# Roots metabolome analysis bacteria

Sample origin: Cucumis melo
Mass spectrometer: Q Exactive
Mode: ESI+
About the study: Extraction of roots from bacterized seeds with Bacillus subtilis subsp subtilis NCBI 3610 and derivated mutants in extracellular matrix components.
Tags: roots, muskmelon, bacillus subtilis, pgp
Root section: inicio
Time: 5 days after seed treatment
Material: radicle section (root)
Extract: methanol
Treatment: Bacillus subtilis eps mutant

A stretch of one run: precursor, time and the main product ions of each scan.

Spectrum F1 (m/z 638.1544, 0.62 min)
> 355.0997,100
> 306.0430,25
> 192.0388,11
> 185.0421,11

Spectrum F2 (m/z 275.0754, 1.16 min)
> 249.0910,17
> 231.0800,46
> 224.0593,4
> 218.0492,22
> 206.0486,16
> 182.0484,7
> 164.0383,20
> 160.0279,86
> 142.0175,100
> 124.0069,20

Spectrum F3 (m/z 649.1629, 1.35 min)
> 353.0750,39
> 335.0643,27
> 275.0432,40
> 233.0320,25
> 219.0173,31
> 177.0067,47
> 158.9963,100
> 116.9857,16
> 107.0490,32
> 98.9752,26

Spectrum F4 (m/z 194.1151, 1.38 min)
> 194.1162,98
> 176.1181,100
> 135.0439,56
> 107.0483,4

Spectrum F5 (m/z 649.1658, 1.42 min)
> 353.0753,38
> 335.0634,28
> 275.0429,32
> 233.0329,26
> 219.0176,38
> 177.0067,52
> 158.9963,100
> 116.9860,14
> 107.0490,33
> 98.9753,28

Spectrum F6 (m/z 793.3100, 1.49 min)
> 425.1404,18
> 391.1572,100
> 229.1544,11
> 212.1275,3
> 157.0470,9
> 107.0491,10
> 100.1117,4

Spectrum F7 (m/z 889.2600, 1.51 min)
> 487.1100,6
> 459.0813,6
> 441.1057,18
> 383.0647,100
> 295.0333,48
> 277.0222,43
> 237.0267,19
> 219.0176,34
> 193.0017,15
> 107.0490,27

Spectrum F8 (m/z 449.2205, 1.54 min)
> 405.3546,3
> 176.9384,4
> 155.8432,3
> 108.0526,44
> 107.0491,100
> 90.9108,3
> 88.9004,3

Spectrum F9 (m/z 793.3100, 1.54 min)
> 425.1417,20
> 391.1571,100
> 229.1547,18
> 212.1276,4
> 157.0470,10
> 107.0492,15
> 100.1119,5

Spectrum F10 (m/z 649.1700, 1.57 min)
> 483.1189,15
> 353.0750,43
> 335.0645,35
> 275.0433,35
> 233.0333,22
> 219.0175,29
> 177.0068,47
> 158.9964,100
> 107.0490,27
> 98.9753,37

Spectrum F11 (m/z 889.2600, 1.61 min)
> 459.0814,10
> 441.1058,11
> 383.0648,100
> 295.0330,43
> 277.0222,45
> 237.0271,19
> 219.0174,28
> 201.0069,11
> 193.0017,15
> 107.0491,20

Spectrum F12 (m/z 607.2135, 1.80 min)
> 607.2139,27
> 445.1613,100
> 383.1609,18
> 343.1306,8
> 301.1182,14

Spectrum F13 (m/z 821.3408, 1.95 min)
> 439.1570,20
> 405.1729,100
> 171.0626,10
> 107.0489,9

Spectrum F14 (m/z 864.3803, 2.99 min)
> 864.3799,25
> 804.3576,8
> 685.3549,100
> 683.3384,11
> 351.1414,20

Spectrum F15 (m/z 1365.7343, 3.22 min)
> 1091.5469,4
> 1059.5046,4
> 1015.9188,4
> 820.7017,4
> 701.3501,66
> 687.3702,100
> 415.1007,3
> 351.1406,15
> 277.1529,3
> 91.9150,6

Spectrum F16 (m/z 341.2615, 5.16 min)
> 341.2612,100
> 303.2862,10
> 249.1985,10
> 248.1962,7
> 213.2401,5
> 212.2383,1
> 211.2253,2
> 210.2223,2
> 92.0574,19
> 91.0542,39

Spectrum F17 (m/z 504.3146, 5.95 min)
> 487.2969,31
> 473.3156,10
> 431.2336,42
> 417.2536,11
> 375.1716,100
> 361.1919,23
> 319.1088,45
> 305.1286,9
> 263.0462,27

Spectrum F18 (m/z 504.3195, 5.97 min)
> 487.2975,24
> 431.2337,42
> 375.1713,100
> 319.1085,51
> 263.0468,22

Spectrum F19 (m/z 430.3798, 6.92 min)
> 430.3798,95
> 205.1222,13
> 166.0941,4
> 165.0909,100
> 164.0831,47
> 137.0958,4
> 136.0878,6
> 121.0645,3

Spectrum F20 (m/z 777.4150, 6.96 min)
> 665.4357,100
> 387.2901,19
> 349.1980,6
> 331.2627,29
> 144.0735,5
> 137.0600,4
> 135.1167,4
> 131.0853,5
> 112.9995,5
> 93.0700,4

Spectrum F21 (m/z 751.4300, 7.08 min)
> 751.4297,100
> 646.3918,4
> 473.2025,35
> 451.2227,8
> 323.1955,36
> 315.3708,4
> 242.1330,4
> 196.9945,8
> 156.9640,29
> 124.9374,6

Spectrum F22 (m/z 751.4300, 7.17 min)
> 751.4280,100
> 473.2037,38
> 451.2212,16
> 372.9845,3
> 323.1951,34
> 198.9733,11
> 196.9948,5
> 156.9633,26
> 124.9374,10
> 119.0409,3

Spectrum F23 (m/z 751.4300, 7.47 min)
> 751.4286,100
> 739.5522,3
> 473.2007,34
> 451.2200,12
> 323.1955,41
> 198.9739,6
> 196.9948,18
> 156.9635,30
> 124.9377,12
> 118.0232,3

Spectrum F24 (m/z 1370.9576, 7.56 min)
> 1242.7948,5
> 663.4505,78
> 620.7137,5
> 607.3918,61
> 604.6871,6
> 551.3282,53
> 495.2642,100
> 439.2019,54
> 383.1406,31
> 112.9114,4

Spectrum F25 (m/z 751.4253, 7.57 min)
> 751.4291,100
> 644.6401,4
> 473.2042,25
> 451.2215,15
> 323.1922,33
> 279.0577,3
> 196.9944,5
> 156.9634,21
> 124.9375,7
> 88.0758,7

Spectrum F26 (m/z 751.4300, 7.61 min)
> 751.4269,100
> 473.2021,24
> 451.2213,15
> 323.1951,36
> 219.2295,3
> 198.9735,3
> 196.9943,9
> 156.9634,23
> 124.9372,4
> 91.9142,3

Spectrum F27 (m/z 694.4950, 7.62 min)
> 663.4556,24
> 607.3924,43
> 607.1487,4
> 551.3276,48
> 495.2650,100
> 439.2021,55
> 417.2615,5
> 383.1383,23
> 327.0779,12
> 211.1448,4

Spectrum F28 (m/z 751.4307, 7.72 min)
> 751.4313,100
> 694.1378,2
> 473.2042,23
> 451.2244,15
> 323.1956,35
> 216.9853,3
> 198.9741,48
> 196.9946,11
> 156.9637,20
> 124.9375,8
